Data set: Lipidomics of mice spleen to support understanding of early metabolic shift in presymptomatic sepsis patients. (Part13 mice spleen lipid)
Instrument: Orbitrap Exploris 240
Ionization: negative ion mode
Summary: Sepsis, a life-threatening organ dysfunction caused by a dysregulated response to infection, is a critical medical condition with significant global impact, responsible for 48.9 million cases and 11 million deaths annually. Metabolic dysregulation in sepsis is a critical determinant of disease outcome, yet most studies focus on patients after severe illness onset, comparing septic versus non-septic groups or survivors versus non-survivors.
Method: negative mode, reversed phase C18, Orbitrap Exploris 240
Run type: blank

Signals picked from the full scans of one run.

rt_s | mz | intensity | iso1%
354 | 432.856 | 2.4e4 | -
354 | 227.492 | 2.3e4 | -
355 | 227.495 | 2.4e4 | -
355 | 251.787 | 2.3e4 | -
355 | 304.925 | 2.3e4 | -
356 | 589.833 | 2.6e4 | -
356 | 234.912 | 3.1e4 | -
356 | 655.158 | 3.0e4 | -
356 | 525.866 | 2.6e4 | -
356 | 577.084 | 2.6e4 | -
357 | 508.816 | 3.0e4 | -
357 | 712.838 | 2.5e4 | -
357 | 273.918 | 2.5e4 | -
357 | 530.866 | 2.5e4 | -
357 | 201.822 | 2.5e4 | -
357 | 520.833 | 2.3e4 | -
358 | 680.757 | 2.3e4 | -
359 | 379.935 | 3.0e4 | -
359 | 634.821 | 2.6e4 | -
360 | 514.834 | 2.6e4 | -
360 | 272.959 | 2.9e4 | -
360 | 587.978 | 2.8e4 | -
360 | 517.834 | 2.4e4 | -
360 | 436.816 | 2.4e4 | -
361 | 768.791 | 3.7e4 | -
362 | 309.174 | 2.3e4 | -
364 | 420.068 | 3.2e4 | -
364 | 212.947 | 2.4e4 | -
364 | 508.816 | 2.6e4 | -
365 | 810.035 | 2.8e4 | -
366 | 306.919 | 3.1e4 | -
366 | 799.143 | 2.3e4 | -
366 | 324.882 | 2.3e4 | -
367 | 280.905 | 2.7e4 | -
367 | 805.196 | 2.5e4 | -
368 | 488.828 | 2.7e4 | -
369 | 267.848 | 3.9e4 | -
369 | 507.121 | 3.7e4 | -
369 | 309.895 | 3.5e4 | -
369 | 774.808 | 3.4e4 | -
369 | 564.829 | 3.0e4 | -
369 | 563.833 | 2.4e4 | -
370 | 992.052 | 4.1e4 | 99
370 | 585.981 | 3.1e4 | -
370 | 389.891 | 3.1e4 | -
370 | 316.948 | 3.8e4 | -
370 | 354.913 | 3.4e4 | -
370 | 981.080 | 3.3e4 | -
370 | 588.820 | 2.7e4 | -
370 | 227.491 | 2.5e4 | -
370 | 328.881 | 2.3e4 | -
371 | 394.891 | 4.2e4 | -
371 | 223.848 | 2.7e4 | -
372 | 867.188 | 2.7e4 | -
372 | 631.817 | 2.7e4 | -
372 | 595.121 | 2.6e4 | -
372 | 544.184 | 2.5e4 | -
372 | 305.900 | 2.3e4 | -
372 | 410.812 | 5.7e4 | -
372 | 488.828 | 4.8e4 | -
372 | 514.164 | 4.1e4 | -
372 | 254.924 | 3.7e4 | -
372 | 680.754 | 3.6e4 | -
372 | 596.010 | 3.5e4 | -
372 | 379.935 | 3.5e4 | -
372 | 281.950 | 3.5e4 | -
372 | 293.884 | 3.2e4 | -
372 | 517.833 | 3.0e4 | -
372 | 603.810 | 2.9e4 | -
372 | 810.036 | 2.5e4 | -
372 | 241.883 | 2.3e4 | -
372 | 222.028 | 2.3e4 | -
372 | 466.160 | 2.3e4 | -
373 | 225.025 | 2.4e4 | -
374 | 492.831 | 3.0e4 | -
374 | 243.947 | 2.3e4 | -
374 | 258.916 | 2.3e4 | -
375 | 655.159 | 3.3e4 | -
375 | 280.941 | 2.6e4 | -
376 | 703.750 | 2.3e4 | -
377 | 439.888 | 2.9e4 | -
377 | 457.879 | 2.8e4 | -
377 | 511.962 | 2.6e4 | -
377 | 233.930 | 2.5e4 | -
377 | 362.940 | 2.7e4 | -
377 | 755.761 | 2.5e4 | -
378 | 227.495 | 3.0e4 | -
378 | 799.141 | 2.4e4 | -
379 | 577.085 | 2.6e4 | -
379 | 355.855 | 2.6e4 | -
379 | 443.831 | 2.3e4 | -
379 | 592.837 | 5.5e4 | -
379 | 304.925 | 2.7e4 | -
380 | 244.849 | 2.4e4 | -
381 | 628.806 | 3.5e4 | -
381 | 634.821 | 2.3e4 | -
381 | 273.881 | 2.3e4 | -
381 | 587.977 | 2.8e4 | -
381 | 748.743 | 2.3e4 | -
382 | 309.859 | 2.3e4 | -
